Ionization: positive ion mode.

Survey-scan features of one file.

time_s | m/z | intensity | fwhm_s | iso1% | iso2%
851 | 1021.477 | 1.2e1 | 4 | - | -
851 | 101.013 | 1.3e1 | 13 | - | -
851 | 443.345 | 1.0e1 | 5 | - | -
851 | 125.974 | 8.1e0 | 4 | - | -
852 | 158.971 | 9.1e0 | 7 | - | -
852 | 243.889 | 3.6e1 | 6 | - | -
852 | 186.989 | 2.6e1 | 12 | - | -
852 | 115.971 | 2.5e1 | 7 | - | -
852 | 466.443 | 9.1e0 | 4 | - | -
853 | 483.283 | 5.1e1 | 4 | - | -
853 | 511.222 | 1.6e1 | 5 | - | -
853 | 987.544 | 1.1e1 | 3 | - | -
853 | 538.196 | 9.1e0 | 6 | - | -
853 | 506.272 | 2.3e1 | 7 | - | -
853 | 536.191 | 1.8e1 | 4 | - | -
854 | 965.545 | 2.5e1 | 8 | 48 | -
854 | 270.602 | 2.3e1 | 4 | - | -
854 | 142.995 | 1.7e1 | 2 | - | -
855 | 966.534 | 1.2e1 | 4 | - | -
855 | 271.108 | 3.5e1 | 4 | - | -
855 | 526.440 | 1.8e1 | 6 | - | -
855 | 182.197 | 1.1e1 | 4 | - | -
855 | 580.598 | 1.0e1 | 5 | - | -
856 | 223.995 | 2.6e1 | 11 | 23 | -
857 | 685.144 | 2.3e1 | 15 | - | -
857 | 137.975 | 1.3e1 | 4 | - | -
857 | 619.448 | 1.2e1 | 4 | - | -
857 | 571.467 | 1.0e1 | 5 | - | -
857 | 484.297 | 1.3e1 | 4 | - | -
858 | 540.215 | 3.7e1 | 11 | - | -
858 | 270.606 | 2.6e1 | 5 | - | -
858 | 117.963 | 1.3e1 | 5 | - | -
858 | 658.551 | 1.1e1 | 4 | - | -
858 | 186.983 | 2.4e1 | 6 | - | -
858 | 478.456 | 9.1e0 | 5 | - | -
859 | 485.301 | 3.6e1 | 4 | 25 | -
859 | 290.617 | 2.7e1 | 9 | - | -
859 | 570.473 | 2.1e1 | 4 | - | -
859 | 641.134 | 1.7e1 | 6 | - | -
860 | 483.288 | 3.9e1 | 10 | - | -
860 | 543.216 | 2.1e1 | 4 | - | -
860 | 452.417 | 1.6e1 | 5 | - | -
860 | 989.530 | 9.1e0 | 5 | - | -
861 | 182.979 | 3.9e1 | 4 | - | -
861 | 1023.485 | 1.5e1 | 5 | - | -
861 | 504.465 | 9.1e0 | 4 | - | -
861 | 271.112 | 3.6e1 | 5 | - | -
862 | 484.284 | 9.8e0 | 5 | - | -
863 | 554.570 | 9.1e0 | 4 | - | -
863 | 115.967 | 2.5e1 | 7 | - | -
863 | 443.343 | 1.9e1 | 5 | - | -
864 | 302.986 | 4.7e1 | 8 | - | -
864 | 304.986 | 1.5e1 | 4 | - | -
864 | 186.987 | 3.2e1 | 10 | - | -
864 | 269.103 | 1.2e1 | 3 | - | -
865 | 314.287 | 5.6e1 | 8 | - | -
865 | 182.969 | 3.3e1 | 6 | - | -
865 | 492.459 | 1.3e1 | 4 | - | -
865 | 449.279 | 4.4e1 | 10 | - | -
865 | 102.130 | 1.2e1 | 6 | - | -
866 | 312.273 | 2.3e1 | 3 | - | -
866 | 142.996 | 2.2e1 | 3 | - | -
866 | 967.568 | 2.1e1 | 5 | - | -
866 | 579.217 | 1.3e1 | 6 | - | -
866 | 606.606 | 1.0e1 | 4 | - | -
866 | 145.965 | 2.1e1 | 4 | - | -
866 | 537.205 | 2.0e1 | 5 | - | -
866 | 100.016 | 1.8e1 | 11 | - | -
866 | 689.154 | 1.4e1 | 3 | - | -
866 | 464.443 | 1.2e1 | 8 | - | -
867 | 643.125 | 8.9e0 | 5 | - | -
867 | 485.302 | 4.5e1 | 10 | - | -
867 | 113.021 | 2.7e1 | 7 | - | -
867 | 115.972 | 2.4e1 | 5 | - | -
867 | 590.583 | 1.4e1 | 3 | - | -
868 | 543.224 | 2.8e1 | 4 | - | -
868 | 399.314 | 1.0e1 | 6 | - | -
868 | 967.583 | 1.8e1 | 3 | - | -
868 | 338.344 | 1.7e1 | 5 | - | -
868 | 969.593 | 1.5e1 | 2 | - | -
869 | 141.001 | 4.0e1 | 26 | - | -
869 | 144.998 | 1.0e1 | 5 | - | -
870 | 271.106 | 3.1e1 | 7 | - | -
870 | 143.967 | 5.1e1 | 12 | - | -
870 | 507.277 | 5.0e1 | 10 | - | -
870 | 223.995 | 2.7e1 | 9 | - | -
870 | 538.206 | 1.2e1 | 15 | - | -
870 | 508.504 | 1.1e1 | 4 | - | -
870 | 102.090 | 1.1e1 | 5 | - | -
870 | 966.568 | 9.1e0 | 5 | - | -
870 | 114.021 | 9.1e0 | 8 | - | -
871 | 1023.495 | 1.5e1 | 4 | - | -
871 | 580.604 | 1.3e1 | 6 | - | -
871 | 520.492 | 1.0e1 | 5 | - | -
871 | 245.897 | 2.6e1 | 10 | - | -
871 | 142.997 | 2.0e1 | 3 | - | -
872 | 101.510 | 1.1e1 | 4 | - | -
872 | 644.617 | 1.1e1 | 6 | - | -
873 | 543.216 | 2.7e1 | 6 | - | -
873 | 102.134 | 1.3e1 | 8 | - | -
